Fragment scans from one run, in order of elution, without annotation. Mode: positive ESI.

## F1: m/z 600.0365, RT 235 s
"peak_mz","Abundance (%)"
"133.0853","100.0"
"89.0590","78.5"
"177.1101","60.9"
"243.1533","42.7"
"254.1435","34.3"
"188.1025","28.1"
"146.0939","25.4"
"155.0995","24.8"
"287.1847","21.5"
"221.1369","20.0"
"598.0239","19.7"
"115.0729","19.4"
"265.1678","18.5"
"102.0669","17.0"
"551.3295","15.2"
"452.2601","14.9"
"131.0726","14.6"
"593.0215","13.4"

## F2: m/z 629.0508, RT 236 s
"peak_mz","Abundance (%)"
"133.0852","100.0"
"89.0580","63.9"
"177.1103","35.8"
"291.1671","30.4"
"188.0978","21.2"
"275.1753","19.4"
"273.1578","16.4"
"293.1875","16.4"
"259.1524","14.3"
"313.1522","12.3"
"168.1057","11.5"
"426.6887","11.5"
"175.0999","11.0"
"221.1449","11.0"
"627.3606","11.0"
"246.0732","10.7"
"150.0843","10.5"
"341.1784","10.0"

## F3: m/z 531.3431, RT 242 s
"peak_mz","Abundance (%)"
"531.3434","100.0"
"89.0593","19.6"
"177.1169","17.3"
"133.0857","16.9"
"160.1034","16.6"
"87.0451","9.9"
"80.0555","8.2"
"166.0886","7.9"
"188.1023","7.1"
"438.2649","7.0"
"210.1123","5.7"
"113.0583","5.3"
"302.2087","5.1"
"90.0616","5.0"
"199.0979","4.7"
"287.1679","4.6"
"125.0938","4.5"
"391.1283","4.5"

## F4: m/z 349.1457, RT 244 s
"peak_mz","Abundance (%)"
"349.1451","100.0"
"211.1309","22.7"
"347.1387","7.0"
"220.1686","6.8"
"241.1004","6.8"
"329.2533","6.3"
"133.1055","6.1"
"212.1495","6.1"
"333.1612","5.9"
"171.0101","5.7"
"145.1012","5.4"
"282.1639","5.2"
"187.1387","5.0"
"209.0685","5.0"
"257.1859","5.0"
"294.2361","5.0"
"175.1469","4.8"
"185.0302","4.8"

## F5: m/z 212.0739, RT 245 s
"peak_mz","Abundance (%)"
"212.0738","100.0"
"194.0663","12.5"
"102.9686","6.1"
"131.9713","5.3"
"193.1109","5.3"
"148.0902","4.5"
"177.0210","4.5"
"184.9642","4.5"
"194.0432","4.5"
"151.1230","4.3"
"167.1443","4.3"

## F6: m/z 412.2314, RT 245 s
"peak_mz","Abundance (%)"
"412.2294","100.0"
"339.1985","37.4"
"357.2056","33.2"
"277.1462","15.3"
"252.1248","13.6"
"303.1602","13.2"
"315.1987","12.5"
"340.1927","12.2"
"358.2106","12.0"
"285.1505","11.1"
"97.0637","9.6"
"102.0643","9.6"
"283.1752","8.9"
"329.1789","8.9"
"371.1385","8.7"
"410.2404","8.7"
"263.1245","8.5"
"199.1177","8.2"

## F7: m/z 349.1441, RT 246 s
"peak_mz","Abundance (%)"
"349.1470","100.0"
"285.1841","11.1"
"179.0682","9.7"
"117.0712","9.3"
"157.0983","7.2"
"233.1590","6.6"
"167.1420","6.4"
"167.0582","6.2"
"330.2745","6.2"
"165.0909","5.8"
"112.9959","5.4"
"253.1525","5.4"
"185.0270","5.3"
"80.0468","5.1"
"123.1113","4.9"
"153.0909","4.9"
"215.0629","4.7"
"317.1194","4.7"

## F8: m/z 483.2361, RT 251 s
"peak_mz","Abundance (%)"
"483.2371","100.0"
"467.3114","26.0"
"481.2215","22.8"
"481.2961","20.1"
"119.0849","16.2"
"117.0540","13.8"
"146.1029","12.0"
"135.1145","11.1"
"465.2195","11.1"
"149.0618","10.8"
"155.0979","10.2"
"145.0930","9.9"
"422.3136","9.9"
"360.0987","9.6"
"450.2966","9.6"
"135.0914","9.3"
"109.0967","9.0"
"337.2167","9.0"

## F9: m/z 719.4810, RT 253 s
"peak_mz","Abundance (%)"
"719.4839","100.0"
"717.4849","11.8"
"393.2260","11.2"
"328.6563","11.0"
"300.8607","9.6"
"125.0943","8.7"
"356.2197","8.1"
"348.2502","7.7"
"422.2491","7.5"
"665.2089","7.5"
"200.1824","7.3"
"119.0843","6.9"
"144.0660","6.7"
"134.0915","6.5"
"630.5469","6.5"
"654.1161","6.5"
"192.0653","6.3"
"397.2457","6.3"

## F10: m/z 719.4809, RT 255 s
"peak_mz","Abundance (%)"
"719.4790","100.0"
"348.2500","11.9"
"491.3488","4.0"
"490.3409","3.4"
"230.1362","3.1"
"266.1693","3.1"
"350.2580","2.9"
"505.4014","2.6"
"89.0567","2.5"
"374.7107","2.3"
"682.8285","2.2"
"235.1826","2.2"
"331.2406","2.1"
"330.2446","2.0"
"604.3713","2.0"
"426.2654","2.0"
"488.1843","2.0"
"274.1077","1.9"

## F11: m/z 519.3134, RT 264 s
"peak_mz","Abundance (%)"
"519.3118","100.0"
"447.2904","39.9"
"517.2981","22.0"
"201.1207","12.5"
"170.1085","10.1"
"448.3018","8.4"
"305.1691","8.0"
"441.2091","8.0"
"135.0696","6.8"
"150.1088","6.8"
"167.0913","6.8"
"431.2958","6.8"
"505.3317","6.8"
"456.9728","6.6"
"450.2800","6.4"
"275.2406","6.2"
"323.2190","6.2"
"101.0568","6.0"

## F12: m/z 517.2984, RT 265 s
"peak_mz","Abundance (%)"
"517.2966","100.0"
"514.3615","12.7"
"441.2102","10.3"
"447.2906","9.6"
"131.0672","9.5"
"514.2599","9.5"
"117.0663","7.5"
"261.1485","7.2"
"77.0621","6.6"
"200.1227","6.6"
"485.3145","6.6"
"415.1525","6.2"
"459.2955","6.2"
"343.1409","6.1"
"501.3496","6.1"
"197.1165","5.9"
"341.1697","5.9"
"217.1282","5.6"

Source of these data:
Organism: Homo sapiens
MS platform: maXis
Study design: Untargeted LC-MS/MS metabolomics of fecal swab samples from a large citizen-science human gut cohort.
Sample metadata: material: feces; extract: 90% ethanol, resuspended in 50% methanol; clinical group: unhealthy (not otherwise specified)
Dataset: AmericanGut3K dataset
Repository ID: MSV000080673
